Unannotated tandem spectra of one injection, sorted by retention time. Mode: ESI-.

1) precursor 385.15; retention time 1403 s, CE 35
161.06 (I=0.191)
178.97 (I=0.278)
265.08 (I=0.640)
294.94 (I=0.747)
316.78 (I=0.201)
325.02 (I=0.444)
326.91 (I=0.178)
341.09 (I=0.276)
347.81 (I=1.000)
348.94 (I=0.319)

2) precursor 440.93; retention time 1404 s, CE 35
160.92 (I=0.100)
162.95 (I=0.075)
218.86 (I=1.000)
219.84 (I=0.185)
220.86 (I=0.796)
286.95 (I=0.111)
288.93 (I=0.084)
372.64 (I=0.216)
393.07 (I=0.671)
394.07 (I=0.132)

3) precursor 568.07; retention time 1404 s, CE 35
206.92 (I=0.221)
219.01 (I=0.045)
304.06 (I=0.173)
347.78 (I=1.000)
407.20 (I=0.039)
484.67 (I=0.041)
500.66 (I=0.085)
520.99 (I=0.061)
521.75 (I=0.043)
522.70 (I=0.064)

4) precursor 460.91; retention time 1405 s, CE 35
160.88 (I=0.048)
218.92 (I=0.104)
392.90 (I=0.057)
402.78 (I=1.000)
404.02 (I=0.144)
413.93 (I=0.063)
415.04 (I=0.258)
415.89 (I=0.061)
416.82 (I=0.039)

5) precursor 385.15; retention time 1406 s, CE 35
178.98 (I=0.168)
223.02 (I=0.170)
264.98 (I=0.771)
294.93 (I=0.893)
296.03 (I=0.140)
316.91 (I=0.156)
324.97 (I=0.577)
341.04 (I=0.165)
347.83 (I=1.000)
348.94 (I=0.190)

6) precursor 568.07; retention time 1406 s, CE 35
207.04 (I=0.206)
304.13 (I=0.122)
347.76 (I=1.000)
349.01 (I=0.051)
484.26 (I=0.044)
500.94 (I=0.086)
509.19 (I=0.038)
520.83 (I=0.114)
521.75 (I=0.081)
523.02 (I=0.071)

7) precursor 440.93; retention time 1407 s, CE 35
160.89 (I=0.107)
218.86 (I=1.000)
219.91 (I=0.124)
220.84 (I=0.813)
286.84 (I=0.100)
288.76 (I=0.085)
372.77 (I=0.150)
393.09 (I=0.421)
394.11 (I=0.122)
394.94 (I=0.098)

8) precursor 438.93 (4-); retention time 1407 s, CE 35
160.84 (I=0.102)
218.97 (I=1.000)
257.99 (I=0.045)
286.78 (I=0.089)
390.95 (I=0.043)
392.47 (I=0.070)
393.07 (I=0.315)
394.03 (I=0.056)
402.99 (I=0.057)

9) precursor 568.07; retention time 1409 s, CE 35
206.99 (I=0.189)
304.04 (I=0.140)
347.82 (I=1.000)
348.81 (I=0.050)
498.47 (I=0.044)
500.72 (I=0.082)
508.90 (I=0.045)
520.84 (I=0.108)
521.84 (I=0.047)
523.04 (I=0.055)

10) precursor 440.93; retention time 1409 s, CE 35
160.94 (I=0.093)
162.95 (I=0.076)
218.83 (I=1.000)
219.83 (I=0.171)
220.89 (I=0.866)
286.81 (I=0.101)
288.80 (I=0.109)
372.09 (I=0.088)
372.74 (I=0.169)
393.06 (I=0.290)

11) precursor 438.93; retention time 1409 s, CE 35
160.94 (I=0.137)
218.89 (I=1.000)
219.98 (I=0.063)
257.96 (I=0.072)
286.82 (I=0.106)
391.80 (I=0.034)
393.03 (I=0.289)
394.12 (I=0.081)
403.03 (I=0.049)
420.00 (I=0.039)

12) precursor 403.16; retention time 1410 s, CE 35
197.07 (I=0.110)
240.98 (I=1.000)
241.98 (I=0.116)
343.16 (I=0.033)

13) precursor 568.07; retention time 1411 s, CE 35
207.10 (I=0.146)
304.06 (I=0.116)
347.87 (I=1.000)
498.83 (I=0.040)
500.11 (I=0.046)
500.93 (I=0.070)
520.00 (I=0.039)
521.17 (I=0.100)
521.98 (I=0.062)
524.42 (I=0.067)

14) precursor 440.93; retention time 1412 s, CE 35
160.95 (I=0.124)
162.83 (I=0.112)
218.86 (I=1.000)
219.82 (I=0.200)
220.97 (I=0.828)
286.89 (I=0.145)
288.94 (I=0.078)
372.89 (I=0.153)
393.01 (I=0.169)
394.14 (I=0.067)

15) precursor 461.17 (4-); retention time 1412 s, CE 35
218.88 (I=0.048)
393.00 (I=0.033)
402.82 (I=0.414)
403.99 (I=0.074)
414.97 (I=1.000)
415.95 (I=0.156)

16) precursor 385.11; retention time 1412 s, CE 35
223.13 (I=0.124)
265.03 (I=0.788)
266.02 (I=0.112)
295.00 (I=1.000)
296.10 (I=0.161)
316.81 (I=0.083)
325.01 (I=0.636)
326.01 (I=0.132)
347.85 (I=0.361)
366.88 (I=0.104)

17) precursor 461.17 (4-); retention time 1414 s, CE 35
160.99 (I=0.030)
218.88 (I=0.050)
402.83 (I=0.469)
403.96 (I=0.059)
413.77 (I=0.036)
414.99 (I=1.000)
415.99 (I=0.153)

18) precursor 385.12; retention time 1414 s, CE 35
223.09 (I=0.138)
265.13 (I=0.743)
266.17 (I=0.064)
276.97 (I=0.069)
295.04 (I=1.000)
296.00 (I=0.138)
325.00 (I=0.574)
326.01 (I=0.084)
347.83 (I=0.279)
367.08 (I=0.086)

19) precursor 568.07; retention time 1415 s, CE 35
206.98 (I=0.188)
304.09 (I=0.212)
324.79 (I=0.039)
347.83 (I=1.000)
348.85 (I=0.042)
484.81 (I=0.035)
500.75 (I=0.119)
520.21 (I=0.057)
521.04 (I=0.114)
522.09 (I=0.143)

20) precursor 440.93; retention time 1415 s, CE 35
160.99 (I=0.123)
163.01 (I=0.082)
218.81 (I=1.000)
220.00 (I=0.211)
220.92 (I=0.833)
286.99 (I=0.076)
372.82 (I=0.189)
393.08 (I=0.097)
394.98 (I=0.077)
396.54 (I=0.102)

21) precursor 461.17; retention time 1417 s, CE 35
402.82 (I=0.251)
403.92 (I=0.043)
414.97 (I=1.000)
415.98 (I=0.119)

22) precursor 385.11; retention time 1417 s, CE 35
223.02 (I=0.166)
265.01 (I=0.869)
265.97 (I=0.076)
276.97 (I=0.059)
295.01 (I=1.000)
296.05 (I=0.114)
325.04 (I=0.651)
326.11 (I=0.130)
347.81 (I=0.248)
366.94 (I=0.082)

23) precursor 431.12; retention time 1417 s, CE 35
270.09 (I=0.189)
347.44 (I=0.166)
348.04 (I=0.320)
361.03 (I=0.142)
361.94 (I=0.211)
362.77 (I=0.266)
384.94 (I=1.000)
386.17 (I=0.216)
387.13 (I=0.248)
412.77 (I=0.148)

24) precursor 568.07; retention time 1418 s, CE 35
207.04 (I=0.271)
242.99 (I=0.066)
304.17 (I=0.161)
347.79 (I=1.000)
498.94 (I=0.049)
500.10 (I=0.051)
500.85 (I=0.059)
520.85 (I=0.118)
521.86 (I=0.139)
522.90 (I=0.087)

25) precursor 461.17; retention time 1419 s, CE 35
402.80 (I=0.215)
414.96 (I=1.000)
415.96 (I=0.115)

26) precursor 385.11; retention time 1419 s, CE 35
223.07 (I=0.133)
265.02 (I=0.847)
266.03 (I=0.057)
295.00 (I=1.000)
295.98 (I=0.100)
324.96 (I=0.647)
326.00 (I=0.090)
326.77 (I=0.053)
347.83 (I=0.210)
366.97 (I=0.062)

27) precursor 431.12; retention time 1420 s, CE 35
270.16 (I=0.170)
304.14 (I=0.151)
347.94 (I=0.235)
361.20 (I=0.143)
361.96 (I=0.137)
362.94 (I=0.251)
384.16 (I=0.165)
385.03 (I=1.000)
386.20 (I=0.246)
387.21 (I=0.438)

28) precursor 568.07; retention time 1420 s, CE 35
206.96 (I=0.294)
218.95 (I=0.062)
304.04 (I=0.143)
347.89 (I=1.000)
500.77 (I=0.104)
519.95 (I=0.036)
520.74 (I=0.130)
521.90 (I=0.174)
523.01 (I=0.045)
524.83 (I=0.039)

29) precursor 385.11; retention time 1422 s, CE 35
223.02 (I=0.144)
264.99 (I=0.809)
266.11 (I=0.123)
294.99 (I=1.000)
296.05 (I=0.151)
325.07 (I=0.611)
326.05 (I=0.070)
347.84 (I=0.230)
348.92 (I=0.053)
366.94 (I=0.092)

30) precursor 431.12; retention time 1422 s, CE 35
270.10 (I=0.171)
347.86 (I=0.278)
362.77 (I=0.298)
369.13 (I=0.152)
383.23 (I=0.189)
384.99 (I=1.000)
386.06 (I=0.240)
387.12 (I=0.462)
388.17 (I=0.182)
412.73 (I=0.208)

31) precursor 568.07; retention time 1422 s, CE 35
207.07 (I=0.160)
304.08 (I=0.124)
347.81 (I=1.000)
498.55 (I=0.038)
500.78 (I=0.085)
509.66 (I=0.040)
510.82 (I=0.039)
520.70 (I=0.107)
521.74 (I=0.130)
522.87 (I=0.041)

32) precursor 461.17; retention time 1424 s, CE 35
402.82 (I=0.175)
414.96 (I=1.000)
415.95 (I=0.096)

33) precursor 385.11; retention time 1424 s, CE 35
223.04 (I=0.144)
265.00 (I=0.724)
266.02 (I=0.087)
295.03 (I=1.000)
296.14 (I=0.105)
324.99 (I=0.644)
326.00 (I=0.079)
347.81 (I=0.254)
348.90 (I=0.074)
367.05 (I=0.071)

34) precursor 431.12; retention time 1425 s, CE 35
163.14 (I=0.147)
270.07 (I=0.186)
347.90 (I=0.357)
362.82 (I=0.299)
363.96 (I=0.219)
369.22 (I=0.146)
384.88 (I=1.000)
386.10 (I=0.203)
387.05 (I=0.583)
388.18 (I=0.237)

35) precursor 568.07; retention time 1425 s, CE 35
207.05 (I=0.120)
304.18 (I=0.235)
347.82 (I=1.000)
483.93 (I=0.042)
498.90 (I=0.054)
500.80 (I=0.078)
510.95 (I=0.044)
520.72 (I=0.124)
521.83 (I=0.103)
548.57 (I=0.039)

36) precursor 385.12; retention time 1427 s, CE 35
222.96 (I=0.115)
265.01 (I=0.706)
266.09 (I=0.062)
295.01 (I=1.000)
296.09 (I=0.122)
324.98 (I=0.569)
325.93 (I=0.075)
347.82 (I=0.470)
348.86 (I=0.069)
367.04 (I=0.068)

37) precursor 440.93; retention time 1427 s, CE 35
160.89 (I=0.110)
162.87 (I=0.057)
218.88 (I=0.800)
219.88 (I=0.155)
220.93 (I=0.753)
286.79 (I=0.087)
372.79 (I=0.227)
393.05 (I=1.000)
394.12 (I=0.258)
395.00 (I=0.065)

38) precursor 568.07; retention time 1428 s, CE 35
207.05 (I=0.180)
303.94 (I=0.208)
347.85 (I=1.000)
348.89 (I=0.036)
500.76 (I=0.089)
508.42 (I=0.034)
520.44 (I=0.065)
521.20 (I=0.104)
521.87 (I=0.083)
522.89 (I=0.059)

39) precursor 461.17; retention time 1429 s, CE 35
218.93 (I=0.042)
402.80 (I=0.472)
403.94 (I=0.055)
414.14 (I=0.082)
414.99 (I=1.000)
415.87 (I=0.150)
416.90 (I=0.037)

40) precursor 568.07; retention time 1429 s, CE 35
207.07 (I=0.210)
218.92 (I=0.069)
304.04 (I=0.211)
347.88 (I=1.000)
498.77 (I=0.037)
500.68 (I=0.045)
510.41 (I=0.041)
520.57 (I=0.062)
521.72 (I=0.152)
522.97 (I=0.088)

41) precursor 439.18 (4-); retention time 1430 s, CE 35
160.93 (I=0.053)
218.86 (I=0.538)
219.91 (I=0.033)
286.84 (I=0.062)
393.02 (I=1.000)
394.08 (I=0.221)
403.01 (I=0.031)

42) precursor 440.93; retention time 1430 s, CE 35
218.90 (I=0.350)
220.04 (I=0.057)
220.92 (I=0.292)
286.84 (I=0.045)
372.09 (I=0.039)
372.86 (I=0.078)
393.09 (I=1.000)
394.10 (I=0.180)
395.03 (I=0.071)
396.27 (I=0.038)

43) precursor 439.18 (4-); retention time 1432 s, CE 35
160.92 (I=0.034)
218.82 (I=0.421)
219.83 (I=0.031)
286.93 (I=0.037)
393.09 (I=1.000)
394.02 (I=0.198)

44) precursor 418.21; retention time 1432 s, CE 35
207.00 (I=0.124)
208.10 (I=0.119)
209.07 (I=0.059)
305.04 (I=0.200)
348.92 (I=1.000)
349.91 (I=0.149)
350.93 (I=0.555)
372.43 (I=0.058)
399.36 (I=0.050)
400.07 (I=0.054)

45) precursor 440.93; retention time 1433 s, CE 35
218.87 (I=0.270)
219.91 (I=0.038)
220.85 (I=0.210)
372.73 (I=0.061)
393.03 (I=1.000)
394.08 (I=0.226)
395.11 (I=0.058)

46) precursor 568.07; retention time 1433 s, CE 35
207.03 (I=0.217)
218.90 (I=0.049)
304.07 (I=0.162)
347.80 (I=1.000)
498.64 (I=0.047)
500.77 (I=0.159)
508.69 (I=0.039)
520.91 (I=0.107)
521.97 (I=0.117)
549.07 (I=0.052)

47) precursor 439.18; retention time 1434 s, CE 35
160.90 (I=0.030)
218.90 (I=0.311)
393.07 (I=1.000)
394.07 (I=0.161)

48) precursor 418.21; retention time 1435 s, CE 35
207.01 (I=0.074)
207.99 (I=0.101)
209.01 (I=0.063)
256.37 (I=0.047)
305.06 (I=0.154)
348.81 (I=1.000)
349.97 (I=0.185)
350.90 (I=0.577)
370.92 (I=0.049)
400.17 (I=0.088)

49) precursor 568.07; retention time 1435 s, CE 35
207.03 (I=0.145)
218.80 (I=0.051)
304.06 (I=0.097)
347.81 (I=1.000)
432.71 (I=0.059)
500.80 (I=0.098)
520.78 (I=0.081)
521.83 (I=0.077)
522.97 (I=0.044)

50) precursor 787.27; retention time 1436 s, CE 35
578.89 (I=1.000)
649.32 (I=0.053)
718.54 (I=0.057)
740.11 (I=0.163)
740.77 (I=0.554)
741.79 (I=0.055)

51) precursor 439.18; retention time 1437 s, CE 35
218.89 (I=0.193)
393.03 (I=1.000)
394.08 (I=0.137)

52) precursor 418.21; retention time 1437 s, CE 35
207.07 (I=0.079)
207.98 (I=0.104)
209.01 (I=0.062)
305.23 (I=0.139)
306.19 (I=0.052)
348.81 (I=1.000)
349.94 (I=0.169)
350.81 (I=0.583)
370.94 (I=0.074)
400.20 (I=0.091)

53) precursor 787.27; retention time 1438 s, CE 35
566.90 (I=0.032)
578.80 (I=1.000)
718.14 (I=0.036)
718.99 (I=0.086)
719.91 (I=0.042)
740.04 (I=0.163)
740.75 (I=0.624)
741.84 (I=0.058)

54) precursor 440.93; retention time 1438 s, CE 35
218.99 (I=0.145)
220.90 (I=0.122)
393.06 (I=1.000)
394.10 (I=0.230)
395.15 (I=0.052)

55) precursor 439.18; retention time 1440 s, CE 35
218.88 (I=0.185)
393.00 (I=1.000)
394.01 (I=0.153)

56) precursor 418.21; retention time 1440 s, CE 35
207.04 (I=0.103)
208.00 (I=0.139)
305.06 (I=0.152)
306.10 (I=0.042)
348.80 (I=1.000)
349.80 (I=0.197)
350.78 (I=0.653)
371.01 (I=0.053)
372.87 (I=0.038)
400.18 (I=0.122)

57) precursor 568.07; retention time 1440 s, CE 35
207.08 (I=0.132)
304.04 (I=0.185)
347.89 (I=1.000)
484.74 (I=0.038)
499.72 (I=0.041)
500.73 (I=0.079)
510.84 (I=0.040)
520.32 (I=0.036)
520.99 (I=0.080)
521.86 (I=0.113)

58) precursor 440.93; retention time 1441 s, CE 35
218.87 (I=0.135)
220.87 (I=0.118)
392.99 (I=1.000)
394.04 (I=0.205)
395.00 (I=0.058)

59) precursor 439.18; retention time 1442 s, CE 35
218.88 (I=0.178)
392.99 (I=1.000)
394.02 (I=0.133)

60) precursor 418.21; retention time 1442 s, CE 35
206.97 (I=0.078)
207.99 (I=0.086)
305.01 (I=0.143)
306.04 (I=0.074)
348.82 (I=1.000)
349.87 (I=0.146)
350.89 (I=0.512)
370.92 (I=0.047)
400.18 (I=0.164)
401.13 (I=0.048)

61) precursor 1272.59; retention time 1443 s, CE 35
1225.81 (I=0.166)
1226.49 (I=1.000)

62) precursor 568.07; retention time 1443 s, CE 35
206.97 (I=0.191)
304.04 (I=0.137)
324.91 (I=0.039)
347.83 (I=1.000)
498.81 (I=0.064)
500.77 (I=0.039)
520.64 (I=0.097)
521.83 (I=0.082)
522.90 (I=0.101)
549.92 (I=0.048)

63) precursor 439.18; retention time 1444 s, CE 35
161.00 (I=0.040)
218.81 (I=0.251)
393.02 (I=1.000)
394.04 (I=0.146)

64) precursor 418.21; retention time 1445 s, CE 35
206.98 (I=0.084)
207.97 (I=0.103)
305.01 (I=0.152)
306.07 (I=0.061)
348.87 (I=1.000)
349.86 (I=0.183)
350.85 (I=0.531)
370.80 (I=0.042)
400.12 (I=0.138)
401.12 (I=0.060)

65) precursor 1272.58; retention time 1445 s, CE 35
1226.33 (I=1.000)

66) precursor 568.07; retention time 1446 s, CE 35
206.95 (I=0.202)
304.03 (I=0.170)
347.87 (I=1.000)
498.80 (I=0.062)
500.03 (I=0.041)
500.81 (I=0.075)
520.82 (I=0.060)
521.77 (I=0.128)
522.78 (I=0.034)
523.93 (I=0.034)

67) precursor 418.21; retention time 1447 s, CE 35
207.01 (I=0.086)
208.00 (I=0.118)
209.03 (I=0.064)
256.19 (I=0.073)
304.34 (I=0.078)
305.09 (I=0.157)
348.85 (I=1.000)
349.86 (I=0.214)
350.87 (I=0.549)
400.23 (I=0.155)

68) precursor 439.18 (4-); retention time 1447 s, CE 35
161.00 (I=0.060)
218.89 (I=0.639)
219.91 (I=0.044)
286.96 (I=0.049)
370.87 (I=0.049)
393.03 (I=1.000)
394.06 (I=0.157)
403.08 (I=0.031)

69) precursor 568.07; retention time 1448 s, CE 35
206.91 (I=0.250)
218.84 (I=0.064)
304.01 (I=0.196)
347.34 (I=0.205)
347.98 (I=1.000)
499.06 (I=0.036)
500.90 (I=0.130)
520.87 (I=0.117)
521.88 (I=0.060)
524.31 (I=0.046)

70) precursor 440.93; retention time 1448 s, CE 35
160.97 (I=0.077)
162.94 (I=0.070)
218.82 (I=0.717)
219.87 (I=0.111)
220.91 (I=0.573)
286.93 (I=0.100)
372.75 (I=0.121)
392.98 (I=1.000)
394.11 (I=0.299)
395.01 (I=0.106)

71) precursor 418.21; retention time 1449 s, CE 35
207.04 (I=0.103)
207.96 (I=0.149)
256.06 (I=0.094)
305.16 (I=0.229)
306.11 (I=0.090)
348.77 (I=1.000)
350.16 (I=0.300)
350.94 (I=0.505)
372.88 (I=0.069)
400.09 (I=0.194)

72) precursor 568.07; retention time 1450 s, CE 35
207.03 (I=0.179)
218.95 (I=0.062)
304.10 (I=0.130)
347.82 (I=1.000)
348.95 (I=0.058)
498.70 (I=0.067)
500.88 (I=0.067)
520.90 (I=0.088)
521.88 (I=0.055)
522.95 (I=0.053)

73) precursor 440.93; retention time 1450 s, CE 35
160.90 (I=0.156)
162.63 (I=0.088)
218.89 (I=1.000)
219.94 (I=0.181)
220.87 (I=0.876)
286.86 (I=0.114)
372.81 (I=0.179)
392.99 (I=0.772)
393.94 (I=0.218)
396.88 (I=0.130)

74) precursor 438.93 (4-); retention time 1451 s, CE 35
160.93 (I=0.125)
218.83 (I=1.000)
219.87 (I=0.044)
278.13 (I=0.091)
286.96 (I=0.055)
369.88 (I=0.062)
370.74 (I=0.070)
393.11 (I=0.562)
394.23 (I=0.086)
401.80 (I=0.049)

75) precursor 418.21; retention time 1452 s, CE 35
206.97 (I=0.095)
207.96 (I=0.086)
208.97 (I=0.054)
256.10 (I=0.052)
305.10 (I=0.160)
306.08 (I=0.057)
348.82 (I=1.000)
350.08 (I=0.182)
350.95 (I=0.541)
400.23 (I=0.248)

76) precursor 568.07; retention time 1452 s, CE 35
206.89 (I=0.170)
304.04 (I=0.150)
347.84 (I=1.000)
405.05 (I=0.046)
498.91 (I=0.038)
500.60 (I=0.095)
521.10 (I=0.132)
521.98 (I=0.077)
522.88 (I=0.048)
548.58 (I=0.036)

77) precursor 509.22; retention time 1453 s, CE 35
463.07 (I=1.000)
464.23 (I=0.200)

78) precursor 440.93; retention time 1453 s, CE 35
160.84 (I=0.126)
162.88 (I=0.116)
218.84 (I=1.000)
219.87 (I=0.178)
220.98 (I=0.801)
278.08 (I=0.068)
286.93 (I=0.116)
372.77 (I=0.203)
393.00 (I=0.204)
394.19 (I=0.124)

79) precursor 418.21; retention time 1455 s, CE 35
207.00 (I=0.075)
208.01 (I=0.122)
304.37 (I=0.050)
305.13 (I=0.142)
306.16 (I=0.060)
348.81 (I=1.000)
349.92 (I=0.152)
350.88 (I=0.602)
400.16 (I=0.356)
401.09 (I=0.078)

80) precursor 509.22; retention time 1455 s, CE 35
463.08 (I=1.000)
464.03 (I=0.212)

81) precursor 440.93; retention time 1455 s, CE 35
160.98 (I=0.081)
162.79 (I=0.078)
218.89 (I=1.000)
219.93 (I=0.175)
220.91 (I=0.817)
286.92 (I=0.083)
372.77 (I=0.197)
373.78 (I=0.079)
393.05 (I=0.118)
394.92 (I=0.085)

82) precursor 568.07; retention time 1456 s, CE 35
207.05 (I=0.198)
304.06 (I=0.130)
347.85 (I=1.000)
348.89 (I=0.037)
499.84 (I=0.031)
500.74 (I=0.053)
510.85 (I=0.037)
520.79 (I=0.112)
521.84 (I=0.086)
522.78 (I=0.031)

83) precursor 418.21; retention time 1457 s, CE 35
207.10 (I=0.072)
208.01 (I=0.070)
303.11 (I=0.074)
305.16 (I=0.130)
306.10 (I=0.066)
348.83 (I=1.000)
349.81 (I=0.158)
350.91 (I=0.398)
400.15 (I=0.300)
401.15 (I=0.073)

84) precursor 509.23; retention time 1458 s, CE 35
463.09 (I=1.000)
464.07 (I=0.189)

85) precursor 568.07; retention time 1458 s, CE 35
207.00 (I=0.167)
304.10 (I=0.135)
347.82 (I=1.000)
405.04 (I=0.043)
499.53 (I=0.033)
500.67 (I=0.138)
508.92 (I=0.053)
520.88 (I=0.065)
521.78 (I=0.096)
549.00 (I=0.049)

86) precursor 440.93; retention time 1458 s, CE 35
160.97 (I=0.094)
162.98 (I=0.121)
218.90 (I=1.000)
219.87 (I=0.182)
220.87 (I=0.975)
278.13 (I=0.115)
286.80 (I=0.122)
288.91 (I=0.099)
372.81 (I=0.154)
395.06 (I=0.112)

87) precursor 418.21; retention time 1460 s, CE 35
206.92 (I=0.083)
208.01 (I=0.113)
256.18 (I=0.096)
304.20 (I=0.066)
305.07 (I=0.134)
306.07 (I=0.082)
348.80 (I=1.000)
349.79 (I=0.142)
350.90 (I=0.657)
400.12 (I=0.271)

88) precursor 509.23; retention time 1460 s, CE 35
463.11 (I=1.000)
464.11 (I=0.213)

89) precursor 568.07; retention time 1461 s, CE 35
207.02 (I=0.221)
218.96 (I=0.050)
304.01 (I=0.145)
347.86 (I=1.000)
348.93 (I=0.032)
500.71 (I=0.072)
508.79 (I=0.044)
520.93 (I=0.110)
521.89 (I=0.157)
523.15 (I=0.063)

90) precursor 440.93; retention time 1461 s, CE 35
160.86 (I=0.174)
162.99 (I=0.083)
218.91 (I=1.000)
219.94 (I=0.193)
220.91 (I=0.888)
278.11 (I=0.111)
286.92 (I=0.088)
372.65 (I=0.250)
393.14 (I=0.099)
394.39 (I=0.117)

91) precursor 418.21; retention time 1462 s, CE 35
207.05 (I=0.059)
208.05 (I=0.086)
256.25 (I=0.102)
303.24 (I=0.066)
305.05 (I=0.138)
348.85 (I=1.000)
349.96 (I=0.166)
350.92 (I=0.485)
400.15 (I=0.248)
401.07 (I=0.056)

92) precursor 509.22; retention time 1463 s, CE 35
463.08 (I=1.000)
464.06 (I=0.199)

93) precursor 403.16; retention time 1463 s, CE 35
197.02 (I=0.116)
241.04 (I=1.000)
242.04 (I=0.112)
343.04 (I=0.038)

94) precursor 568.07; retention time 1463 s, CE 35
207.04 (I=0.160)
218.88 (I=0.040)
304.09 (I=0.145)
324.99 (I=0.039)
347.79 (I=1.000)
498.88 (I=0.046)
500.81 (I=0.097)
520.79 (I=0.142)
521.89 (I=0.135)
522.92 (I=0.086)

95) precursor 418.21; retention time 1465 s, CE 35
206.99 (I=0.073)
207.95 (I=0.149)
304.14 (I=0.072)
305.06 (I=0.138)
348.82 (I=1.000)
349.84 (I=0.239)
350.83 (I=0.789)
370.57 (I=0.076)
372.99 (I=0.081)
400.19 (I=0.279)

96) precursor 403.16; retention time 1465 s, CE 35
197.00 (I=0.102)
241.04 (I=1.000)
241.98 (I=0.108)
343.06 (I=0.037)

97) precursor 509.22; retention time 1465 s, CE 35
463.09 (I=1.000)
464.07 (I=0.256)

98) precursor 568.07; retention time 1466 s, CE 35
207.00 (I=0.218)
304.12 (I=0.193)
347.30 (I=0.116)
347.94 (I=1.000)
498.84 (I=0.087)
500.76 (I=0.058)
520.51 (I=0.061)
521.16 (I=0.048)
522.02 (I=0.117)
523.05 (I=0.048)

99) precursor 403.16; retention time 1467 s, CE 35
197.07 (I=0.078)
241.02 (I=1.000)
241.96 (I=0.109)
342.95 (I=0.037)

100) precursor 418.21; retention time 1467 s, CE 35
206.97 (I=0.112)
207.99 (I=0.104)
209.10 (I=0.081)
256.05 (I=0.063)
305.02 (I=0.166)
348.81 (I=1.000)
349.79 (I=0.157)
350.77 (I=0.562)
400.15 (I=0.238)
401.11 (I=0.065)

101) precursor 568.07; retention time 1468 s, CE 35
207.05 (I=0.147)
218.84 (I=0.055)
304.05 (I=0.177)
347.83 (I=1.000)
498.64 (I=0.046)
500.74 (I=0.097)
508.69 (I=0.044)
521.11 (I=0.171)
522.01 (I=0.076)
522.86 (I=0.046)

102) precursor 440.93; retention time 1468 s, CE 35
162.86 (I=0.092)
218.92 (I=1.000)
219.88 (I=0.106)
220.95 (I=0.675)
286.93 (I=0.117)
288.84 (I=0.072)
372.86 (I=0.122)
392.93 (I=0.100)
403.06 (I=0.098)
403.99 (I=0.076)

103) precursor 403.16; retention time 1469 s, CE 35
197.05 (I=0.095)
240.97 (I=1.000)
242.02 (I=0.087)

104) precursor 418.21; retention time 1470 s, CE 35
206.93 (I=0.130)
207.98 (I=0.128)
208.92 (I=0.068)
305.05 (I=0.155)
306.12 (I=0.065)
348.85 (I=1.000)
349.86 (I=0.163)
350.80 (I=0.672)
372.96 (I=0.076)
400.16 (I=0.197)

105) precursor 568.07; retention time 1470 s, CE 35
206.95 (I=0.221)
218.90 (I=0.049)
304.09 (I=0.143)
347.84 (I=1.000)
499.67 (I=0.051)
500.73 (I=0.074)
520.41 (I=0.068)
521.21 (I=0.066)
522.15 (I=0.080)
522.81 (I=0.074)

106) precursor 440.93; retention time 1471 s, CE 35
160.91 (I=0.110)
162.87 (I=0.099)
218.84 (I=1.000)
219.89 (I=0.207)
220.87 (I=0.890)
278.16 (I=0.095)
286.97 (I=0.092)
372.85 (I=0.114)
393.15 (I=0.173)
403.06 (I=0.194)

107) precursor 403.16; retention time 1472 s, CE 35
197.17 (I=0.086)
241.01 (I=1.000)
242.08 (I=0.114)

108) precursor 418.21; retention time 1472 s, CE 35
206.97 (I=0.122)
208.03 (I=0.089)
209.00 (I=0.061)
256.08 (I=0.062)
305.05 (I=0.173)
348.81 (I=1.000)
349.76 (I=0.143)
350.86 (I=0.617)
370.85 (I=0.053)
400.22 (I=0.191)

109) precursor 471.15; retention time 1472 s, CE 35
263.02 (I=1.000)
264.04 (I=0.109)
304.97 (I=0.082)
364.76 (I=0.031)
402.98 (I=0.182)
404.06 (I=0.050)
424.83 (I=0.134)

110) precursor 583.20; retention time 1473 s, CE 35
179.09 (I=0.327)
357.12 (I=0.150)
514.89 (I=0.546)
515.82 (I=0.167)
535.51 (I=0.188)
536.16 (I=0.655)
536.89 (I=1.000)
537.89 (I=0.479)
538.77 (I=0.186)
539.92 (I=0.179)

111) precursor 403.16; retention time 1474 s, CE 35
197.15 (I=0.093)
240.96 (I=1.000)
242.05 (I=0.095)

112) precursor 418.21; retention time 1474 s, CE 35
206.95 (I=0.126)
208.08 (I=0.124)
257.01 (I=0.089)
304.99 (I=0.233)
306.00 (I=0.045)
348.89 (I=1.000)
349.85 (I=0.125)
350.89 (I=0.538)
370.95 (I=0.061)
400.13 (I=0.184)

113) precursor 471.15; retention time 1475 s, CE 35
263.00 (I=1.000)
264.08 (I=0.102)
305.08 (I=0.056)
403.01 (I=0.145)
424.76 (I=0.143)

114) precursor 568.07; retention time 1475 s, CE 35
207.07 (I=0.257)
219.03 (I=0.065)
304.03 (I=0.228)
347.74 (I=1.000)
498.83 (I=0.055)
500.83 (I=0.103)
508.87 (I=0.056)
520.85 (I=0.087)
521.82 (I=0.083)
522.83 (I=0.109)

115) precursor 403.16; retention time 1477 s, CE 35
197.02 (I=0.091)
241.08 (I=1.000)
242.02 (I=0.082)

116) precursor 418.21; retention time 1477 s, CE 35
207.06 (I=0.054)
208.04 (I=0.082)
256.17 (I=0.059)
257.08 (I=0.200)
305.03 (I=0.128)
306.06 (I=0.076)
348.79 (I=1.000)
349.83 (I=0.198)
350.88 (I=0.550)
400.18 (I=0.116)

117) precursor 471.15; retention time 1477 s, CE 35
263.00 (I=1.000)
264.15 (I=0.122)
305.07 (I=0.045)
306.13 (I=0.034)
402.99 (I=0.188)
404.11 (I=0.031)
424.77 (I=0.249)

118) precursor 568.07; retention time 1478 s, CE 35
207.04 (I=0.194)
218.88 (I=0.042)
304.13 (I=0.189)
347.77 (I=1.000)
348.73 (I=0.054)
498.86 (I=0.081)
500.63 (I=0.115)
520.85 (I=0.107)
521.95 (I=0.087)
522.76 (I=0.070)

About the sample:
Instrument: Thermo Scientific LTQ FT
